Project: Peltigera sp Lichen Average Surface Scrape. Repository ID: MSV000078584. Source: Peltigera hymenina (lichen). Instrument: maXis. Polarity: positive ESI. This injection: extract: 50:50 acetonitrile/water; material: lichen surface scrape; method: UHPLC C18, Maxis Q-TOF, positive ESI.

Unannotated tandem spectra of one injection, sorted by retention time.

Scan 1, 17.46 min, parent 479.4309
461.427 100
421.358 51
413.269 42
424.374 38
477.302 31
355.308 31
270.997 29
477.386 27
319.332 25
422.356 25
127.091 24
470.923 24
225.143 24
248.067 23
355.214 23
290.181 23
321.339 23
337.283 23
362.225 23
468.184 23
227.160 22
428.240 22

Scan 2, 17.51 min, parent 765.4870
374.301 100
765.496 42
375.301 25
376.313 11
305.264 8
324.059 8
332.029 8
413.293 8
430.930 8
312.336 8
333.303 7
256.964 7
587.465 7
684.921 7
257.184 7
295.194 7
372.841 7
621.476 7
265.959 7
456.370 7
335.265 7
607.469 7

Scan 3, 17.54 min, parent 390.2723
149.022 100
390.272 34
96.086 26
221.068 26
290.285 26
309.151 23
74.019 22
121.029 21
150.025 21
254.206 21
167.039 20
330.241 18
142.908 18
388.276 18
226.122 16
372.450 16
387.343 16
249.175 16
267.153 16
270.053 15
375.300 15

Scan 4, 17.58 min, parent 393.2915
393.294 100
149.021 23
375.304 12
200.814 8
227.961 7
196.988 7
251.230 6
312.046 6
331.219 6
167.031 6
326.667 6
164.080 6
161.202 6
220.182 6
282.167 6
332.800 6
243.939 5
122.031 5
217.776 5
292.123 5
191.019 5
317.277 4

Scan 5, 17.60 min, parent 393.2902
393.294 100
149.024 21
388.068 6
167.028 6
226.948 5
150.024 5
316.803 5
158.101 4
250.155 4
337.132 4
98.032 4
317.193 4
358.054 4
233.153 4
175.069 4
250.083 4
375.291 4
277.771 4
51.961 4
331.172 4
391.281 4

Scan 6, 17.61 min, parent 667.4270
599.446 100
600.450 45
621.421 17
667.422 11
601.445 9
599.355 9
497.331 8
277.125 7
465.212 7
593.357 7
622.425 7
348.957 7
599.910 7
357.079 7
385.348 7
648.656 6
335.212 6
600.532 6
337.271 6
380.270 6
486.753 6
602.441 6

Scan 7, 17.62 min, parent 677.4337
677.439 100
173.081 19
674.937 12
304.244 12
294.960 11
427.370 11
213.079 10
360.435 10
420.428 10
537.361 10
619.242 10
674.978 9
311.254 9
401.952 9
581.404 9
436.944 9
544.369 9
634.387 9
635.384 9
217.104 8
633.337 8
255.959 8

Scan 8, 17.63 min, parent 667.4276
599.447 100
600.452 37
621.433 18
601.455 17
622.439 15
667.434 9
665.480 8
448.105 8
439.230 7
281.180 6
543.848 6
402.350 6
636.411 6
226.187 6
120.093 6
147.000 6
295.147 6
481.763 6
377.967 5
613.100 5
599.846 5
446.854 5

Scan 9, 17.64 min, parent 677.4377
631.376 100
341.913 89
170.999 83
157.016 81
628.407 77
633.374 73
169.013 72
449.310 70
635.395 69
636.394 69
215.052 66
638.999 64
659.400 64
287.061 62
657.613 62
399.278 61
673.499 61
216.924 59
451.312 59
469.350 59
540.057 59
372.265 58

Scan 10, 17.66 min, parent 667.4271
599.452 100
600.454 35
601.457 16
621.426 14
622.433 10
459.390 7
261.133 6
665.503 6
602.461 5
600.315 4
600.676 4
443.194 4
636.924 4
537.411 4
547.512 4
622.778 4
104.992 4
147.008 3
467.051 3
395.042 3
596.892 3
598.327 3

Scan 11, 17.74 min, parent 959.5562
959.562 100
955.611 15
681.346 14
825.498 9
430.903 9
906.826 9
778.544 8
226.935 8
600.422 8
100.044 8
526.413 7
761.572 7
312.926 7
941.880 7
780.884 7
815.719 7
224.900 7
550.455 7
682.414 7
955.710 7
265.959 6
613.534 6

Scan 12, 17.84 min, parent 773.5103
773.515 100
362.938 23
226.952 22
335.253 15
495.286 13
498.903 11
369.976 11
219.193 11
430.916 11
614.500 11
428.974 10
376.316 10
239.036 10
520.306 10
134.999 9
404.900 9
497.307 9
311.269 9
551.706 9
193.134 9
355.301 9
421.227 9

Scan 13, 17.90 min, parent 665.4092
597.432 100
598.437 47
599.438 11
371.153 9
663.462 9
619.413 8
600.436 8
307.194 7
221.139 7
269.870 6
242.910 6
275.040 6
436.377 6
426.328 6
486.576 5
329.229 5
147.899 5
311.293 5
104.990 5
299.306 5
439.222 5
253.075 5

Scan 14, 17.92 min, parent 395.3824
393.214 100
377.377 17
393.300 13
359.374 10
395.384 9
109.100 8
393.364 8
157.104 7
381.075 7
370.082 7
137.148 6
135.119 6
277.884 6
111.083 6
170.791 6
336.252 6
282.181 5
293.271 5
392.390 5
256.236 5
135.048 5
339.336 5

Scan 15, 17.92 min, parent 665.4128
597.437 100
598.438 40
619.412 17
599.444 9
104.991 8
662.397 6
600.441 6
663.435 5
300.956 5
284.274 5
462.418 5
115.083 5
663.535 5
167.118 5
121.104 4
551.391 4
532.116 4
165.008 4
435.377 4
414.030 4
226.952 4
361.263 4

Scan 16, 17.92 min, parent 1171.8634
597.436 100
598.442 39
599.438 11
600.429 5
316.110 3
232.919 3
465.213 3
478.051 3
669.171 3
158.970 3
484.105 3
540.111 3
712.072 3
459.423 3
226.946 3
599.353 3
470.228 2
583.871 2
241.264 2
437.894 2
437.190 2
607.924 2

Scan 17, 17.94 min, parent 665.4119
597.437 100
598.437 33
619.417 21
599.439 13
435.393 9
226.948 8
620.418 7
370.296 6
597.201 6
524.239 6
563.478 6
362.930 5
540.514 5
129.987 5
301.140 5
662.198 5
663.415 5
216.928 5
291.780 5
552.331 5
377.238 5
454.399 5

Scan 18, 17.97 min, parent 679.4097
677.436 100
472.902 44
589.388 41
458.125 41
173.077 39
409.988 38
511.336 35
421.354 34
207.078 34
234.001 34
272.173 34
154.117 33
200.946 33
519.477 33
631.363 33
261.136 32
453.299 32
293.140 31
170.081 30
258.918 30
408.318 30
487.297 30

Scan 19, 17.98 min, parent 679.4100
679.416 100
677.428 5
323.195 4
226.953 4
675.637 3
667.087 3
631.417 3
664.149 3
420.911 2
548.185 2
137.142 2
477.285 2
676.657 2
184.075 2
416.017 2
677.383 2
360.054 2
543.358 2
489.842 2
502.874 2
511.329 2
671.164 2

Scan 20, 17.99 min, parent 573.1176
395.382 100
396.393 32
377.378 19
232.975 14
570.228 13
56.022 12
413.400 12
424.147 12
109.108 12
277.281 12
95.064 11
441.249 11
130.095 10
379.379 10
123.110 10
473.341 10
524.653 10
232.920 9
83.017 9
235.237 9
322.341 9
570.719 9

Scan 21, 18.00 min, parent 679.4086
677.440 100
490.305 47
359.413 41
537.663 41
391.303 40
505.453 37
676.422 36
291.224 35
498.665 35
535.371 35
559.403 35
117.074 34
472.908 34
363.124 33
416.184 33
473.961 33
616.157 33
659.535 32
519.411 31
530.891 31
677.575 31
553.253 30

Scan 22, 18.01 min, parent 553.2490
553.253 100
414.306 11
551.382 10
184.122 9
172.171 8
292.836 8
345.905 8
429.266 8
349.193 8
153.159 7
437.212 7
383.258 7
175.953 7
221.088 7
299.205 7
351.137 7
483.209 7
551.437 7
391.721 7
483.371 7
185.049 7
337.246 7

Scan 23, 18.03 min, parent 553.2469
553.254 100
551.337 12
274.231 10
551.494 9
299.194 9
550.312 8
550.610 8
551.242 8
361.752 8
411.749 7
550.648 7
249.841 7
492.484 7
359.065 7
432.195 7
451.379 7
550.068 7
439.266 7
484.303 7
539.482 7
269.179 6
339.197 6

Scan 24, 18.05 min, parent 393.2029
393.207 100
125.129 18
143.086 16
211.150 15
251.176 13
237.160 12
185.131 12
269.189 11
253.194 10
391.283 10
293.226 10
341.011 9
390.245 9
313.138 8
125.154 8
214.873 8
250.182 8
266.089 8
116.053 8
171.111 8
109.096 7
177.164 7

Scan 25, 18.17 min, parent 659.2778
265.966 100
657.558 91
526.416 85
252.882 82
81.879 81
226.954 76
331.109 74
251.127 72
656.994 72
432.245 71
457.234 71
657.030 71
305.208 69
496.827 69
304.232 68
377.326 68
608.383 68
262.891 66
456.260 66
331.261 63
642.122 63
657.613 63

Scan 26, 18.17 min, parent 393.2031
393.208 100
265.161 10
90.985 7
121.851 6
208.121 6
336.786 6
175.112 6
249.143 6
377.212 6
239.913 5
268.024 5
182.121 5
209.133 5
391.331 5
236.938 5
376.327 5
312.083 5
257.255 5
297.198 5
325.221 5
350.072 5
354.866 5

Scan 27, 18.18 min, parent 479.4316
479.438 100
461.424 47
462.426 28
421.349 26
321.319 18
225.143 17
125.107 14
446.273 14
441.299 14
422.365 13
442.187 11
251.048 10
463.263 10
103.055 10
477.308 10
424.368 10
356.228 10
405.366 9
446.774 9
477.419 9
101.043 9
476.397 9

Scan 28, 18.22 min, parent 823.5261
823.535 100
376.316 14
455.333 12
696.432 11
456.850 10
551.045 10
360.092 10
335.304 10
393.116 10
339.164 9
733.146 9
184.070 9
326.208 9
337.125 9
402.329 9
511.381 9
465.303 9
658.141 9
226.947 9
424.270 9
497.283 9
555.132 9

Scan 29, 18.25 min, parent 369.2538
325.206 100
305.160 51
355.063 50
367.123 48
277.089 47
324.316 43
185.886 41
301.128 41
217.103 39
367.254 39
303.156 38
367.311 38
326.219 37
163.147 36
339.762 36
283.269 35
332.054 35
301.174 33

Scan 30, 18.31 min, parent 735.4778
735.488 100
498.389 26
474.369 23
732.470 16
325.204 12
175.152 11
364.921 11
144.100 11
97.101 11
307.160 11
198.134 10
699.985 10
317.919 10
226.954 9
733.600 9
237.149 9
447.313 9
507.291 9
691.485 9
499.378 9
547.475 9
578.336 9

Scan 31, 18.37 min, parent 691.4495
226.951 100
158.973 74
420.933 74
673.884 67
287.193 64
472.442 64
688.592 64
311.289 62
132.988 61
167.004 61
390.010 59
628.382 59
173.071 58
688.478 58
216.918 57
531.415 57
553.297 57
420.900 55
456.834 55
627.046 55
319.233 54
331.167 54

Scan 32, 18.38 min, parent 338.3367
338.340 100
321.313 21
303.299 8
322.315 8
128.106 7
114.094 6
254.243 6
121.098 5
163.147 5
268.257 5
97.062 5
153.161 4
111.115 4
135.114 4
151.055 4
198.183 3
149.058 3
97.103 3
135.177 3
233.231 3
247.247 3
251.244 3

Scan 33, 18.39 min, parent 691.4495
625.485 100
688.163 97
129.989 92
265.952 92
377.331 88
689.494 83
394.898 75
376.319 72
146.123 71
217.101 69
226.941 68
304.294 66
533.494 66
625.530 66
404.360 65
213.149 63
525.392 62
358.150 60
554.836 60
582.131 60
658.407 60
668.939 60

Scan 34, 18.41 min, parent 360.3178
360.322 100
358.154 11
228.883 5
206.828 5
279.238 5
316.873 5
222.909 4
90.975 4
340.303 4
343.132 4
105.117 4
207.131 4
158.957 3
358.226 3
226.951 3
324.106 3
192.197 3
231.183 3
228.784 3
245.086 3
335.947 3
314.920 3

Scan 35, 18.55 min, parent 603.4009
603.408 100
158.962 14
173.075 12
197.974 8
533.429 8
266.115 7
364.206 6
601.465 6
165.026 6
513.428 6
461.363 5
588.319 5
445.778 5
599.393 5
162.914 5
269.055 5
443.855 5
532.310 5
601.338 5
199.129 5
256.885 5
407.252 5

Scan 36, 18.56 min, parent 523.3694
523.372 100
463.352 14
455.310 11
183.151 11
173.085 10
363.261 10
90.975 9
460.308 9
146.118 9
521.400 9
521.471 8
261.133 8
487.437 8
521.432 8
360.331 8
456.456 8
462.360 8
433.247 8
520.338 8
151.119 8
485.663 7
521.364 7

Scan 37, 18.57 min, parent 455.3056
360.323 100
122.057 84
453.268 49
453.328 46
243.988 43
197.046 36
159.196 35
309.249 34
453.440 32
149.027 31
335.150 31
438.430 31
189.008 30
437.410 29
364.359 29
372.024 29
143.918 28
453.782 28
216.998 27
385.163 27
338.858 27
242.861 25

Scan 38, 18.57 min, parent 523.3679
265.905 100
123.120 96
466.362 96
520.480 96
383.319 94
352.128 88
457.295 88
109.105 85
119.086 81
452.782 81
504.950 81
183.063 79
187.154 77
482.345 77
228.995 75
480.342 75
218.825 73
456.989 73
338.349 71
351.295 71
436.336 71
444.704 71

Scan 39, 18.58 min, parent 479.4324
479.438 100
461.430 45
321.325 31
125.110 31
422.368 26
477.328 23
462.431 19
463.447 15
395.248 15
215.084 14
217.103 13
146.015 12
421.360 12
459.426 11
371.158 11
269.262 10
225.139 10
171.992 9
184.928 9
192.076 9
351.217 9
391.272 9

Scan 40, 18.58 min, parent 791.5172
455.314 100
456.320 24
519.307 9
360.323 8
226.952 7
789.514 7
335.250 7
449.375 6
457.312 6
313.270 5
357.237 5
789.588 5
317.213 5
363.205 5
499.295 4
229.230 4
615.499 4
322.246 4
535.549 4
439.222 4
385.363 4
663.810 4

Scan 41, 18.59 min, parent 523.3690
489.300 100
242.168 97
521.362 89
404.916 85
322.401 82
505.444 80
463.335 77
474.329 77
520.481 77
178.121 75
470.345 75
173.083 71
185.113 71
205.153 71
245.094 71
111.119 69
242.822 69
248.132 69
395.757 69
488.460 69
478.996 68
362.938 66

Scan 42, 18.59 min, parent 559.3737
557.435 100
543.485 63
489.301 56
147.081 49
488.133 49
557.156 49
394.266 47
430.930 47
223.100 46
226.944 46
552.084 43
471.351 42
360.345 41
357.002 40
487.374 40
499.381 39
557.385 39
349.252 38
418.986 38
249.162 37
519.760 37
374.106 36

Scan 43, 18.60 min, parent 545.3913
543.378 100
125.137 91
441.292 88
232.176 86
364.992 82
173.088 78
350.201 77
510.311 77
303.080 75
323.129 72
218.102 71
475.309 69
481.233 69
337.195 68
479.310 66
482.295 66
497.280 66
207.104 63
271.990 63
399.213 62
514.348 62
337.239 60

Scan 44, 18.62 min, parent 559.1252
559.132 100
557.421 8
545.321 6
548.630 5
333.784 5
150.106 5
237.141 5
224.139 5
380.991 5
457.742 5
520.311 4
220.962 4
555.843 4
557.360 4
349.298 4
497.353 4
76.947 4
313.270 4
386.430 4
392.870 4
490.950 4
517.328 4

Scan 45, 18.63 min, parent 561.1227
559.131 100
559.384 70
561.130 45
226.949 7
559.479 5
513.377 5
279.867 4
387.174 4
158.965 4
559.519 3
372.300 3
418.234 3
518.062 3
558.539 3
557.336 3
557.922 3
195.212 3
358.897 3
549.759 3
180.019 3
243.941 3
329.381 3

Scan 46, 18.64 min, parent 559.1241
559.130 100
513.371 2
556.377 1
210.990 1
301.820 1
498.949 1
525.811 1
551.689 1
478.659 1
518.997 1
260.164 1
250.115 1
283.946 1
311.224 1
354.658 1
519.196 1
524.999 1
555.825 1
371.157 1
487.307 1
530.559 1
408.906 1

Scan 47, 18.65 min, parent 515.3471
515.351 100
158.964 13
513.431 12
434.983 10
430.293 9
431.267 9
503.127 9
359.204 8
401.231 8
396.220 8
424.351 8
455.321 8
496.400 8
215.197 8
355.277 8
217.110 7
231.022 7
259.099 7
469.347 7
489.810 7
160.884 7
441.336 7

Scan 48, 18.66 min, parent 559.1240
559.131 100
526.658 2
436.073 1
557.402 1
173.176 1
554.889 1
151.023 1
543.406 1
366.797 1
425.345 1
557.160 1
457.791 1
524.230 1
188.102 1
240.147 1
261.010 1
502.518 1
551.393 1
274.063 1
555.836 1
275.109 1
504.925 1

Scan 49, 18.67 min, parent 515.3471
226.952 100
513.495 87
346.854 85
464.223 82
512.800 82
461.906 76
241.157 73
185.144 72
158.072 70
416.659 70
504.957 70
123.078 66
353.113 66
413.306 66
482.793 66
197.974 65
512.314 65
245.123 64
383.262 64
238.869 61
305.149 61
396.320 61

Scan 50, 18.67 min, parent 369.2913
369.296 100
355.070 25
367.275 15
285.001 9
323.081 9
249.031 9
340.735 8
367.117 8
290.070 8
261.132 7
354.978 7
367.316 7
178.031 7
300.981 7
301.212 7
265.959 7
237.165 7
195.990 7
233.985 7
367.155 7
361.783 6
200.141 6

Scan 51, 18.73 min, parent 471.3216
471.328 100
265.970 13
158.960 12
469.290 10
469.330 8
305.953 8
268.162 7
427.274 7
128.949 7
236.978 7
383.934 6
413.299 6
468.126 6
336.940 6
166.053 6
256.002 6
385.265 6
221.966 5
428.286 5
226.952 5
235.754 5
431.290 5

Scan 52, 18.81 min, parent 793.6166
408.308 100
250.177 45
221.174 31
409.312 25
266.173 22
791.529 22
251.181 17
236.165 15
791.727 10
180.100 7
410.314 7
178.117 7
362.300 7
206.145 6
249.163 6
150.090 6
222.177 6
136.076 6
220.167 6
222.141 6
497.311 5
164.104 5

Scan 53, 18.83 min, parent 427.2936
427.300 100
226.948 49
413.088 8
158.961 8
109.100 7
253.147 7
266.164 7
253.879 7
121.099 6
201.007 6
362.927 6
377.413 6
159.960 6
294.272 6
359.066 6
425.286 6
360.335 6
365.963 6
223.126 6
372.326 5
309.274 5

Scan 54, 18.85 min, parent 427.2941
226.950 100
151.111 26
191.185 25
328.264 23
361.948 23
425.353 23
357.142 22
348.215 21
310.102 21
154.999 21
297.860 20
353.322 19
182.886 19
293.016 18
125.073 18
315.261 18
358.944 18
360.326 18
65.905 17
358.405 17
385.177 17
412.359 17

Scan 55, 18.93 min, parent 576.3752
576.383 100
573.414 16
574.408 13
158.965 11
304.969 10
232.135 10
304.368 9
320.686 9
537.138 9
336.776 8
574.823 8
200.097 8
573.532 8
221.174 7
477.339 7
511.337 7
298.177 7
362.942 7
235.073 7
197.090 7
337.232 7
440.931 7

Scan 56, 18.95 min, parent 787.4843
787.496 100
226.948 38
493.271 16
359.871 16
785.629 13
785.730 12
184.080 12
389.194 11
602.834 11
773.671 10
265.970 10
519.290 10
731.238 10
237.206 9
517.713 9
785.034 9
725.538 9
320.854 8
367.165 8
185.053 8
221.160 8
430.924 8

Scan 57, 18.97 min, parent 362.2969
360.323 100
362.302 74
226.952 43
158.963 28
295.024 9
177.173 7
94.971 7
203.053 6
348.187 6
227.954 6
313.696 6
280.910 6
131.017 6
302.136 5
193.068 5
222.191 5
247.896 5
301.215 5
272.199 5
171.210 5

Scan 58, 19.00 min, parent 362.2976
360.325 100
362.300 93
158.959 14
293.140 10
226.950 9
248.153 9
292.969 8
176.138 7
312.066 7
237.828 6
247.154 6
313.893 6
280.120 6
301.206 6

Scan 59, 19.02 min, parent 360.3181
158.965 100
301.221 86
315.008 58
179.893 53
358.388 50
316.228 47
203.024 45
344.198 45
270.098 41
70.989 40
73.017 39
226.945 38
349.156 37
261.135 36
321.296 36
289.159 35
358.310 29
358.357 28

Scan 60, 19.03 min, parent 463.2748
463.280 100
393.209 25
301.209 17
355.218 12
461.214 12
165.090 11
173.103 11
324.192 11
461.415 11
360.331 9
448.429 9
461.283 9
329.214 9
271.290 9
302.153 9
396.986 9
460.345 9
341.166 8
344.900 8
394.210 8
427.360 8
123.038 8

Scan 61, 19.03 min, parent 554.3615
301.211 100
173.078 47
302.210 19
495.335 10
552.364 9
455.303 9
271.270 8
405.202 7
140.987 7
198.176 7
163.163 7
552.453 7
141.159 7
302.288 6
189.152 6
274.799 6
536.465 6
311.305 6
514.971 6
552.010 6
187.009 6
349.175 6

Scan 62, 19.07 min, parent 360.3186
226.952 100
158.965 91
301.213 53
126.047 50
94.991 50
217.031 48
233.056 48
59.964 47
309.699 47
170.124 44
358.166 44
211.947 42
321.141 42
282.124 41
358.364 40
335.370 39
165.814 38
358.285 36
300.031 35
224.149 34
287.806 33

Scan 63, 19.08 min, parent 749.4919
226.949 100
409.310 67
709.385 65
747.479 65
747.547 61
219.221 59
250.174 59
464.725 55
282.282 54
437.194 52
216.905 50
362.936 50
324.808 50
729.695 48
207.159 47
333.205 45
165.074 44
546.300 44
711.382 44
317.177 42
309.251 41
397.243 41
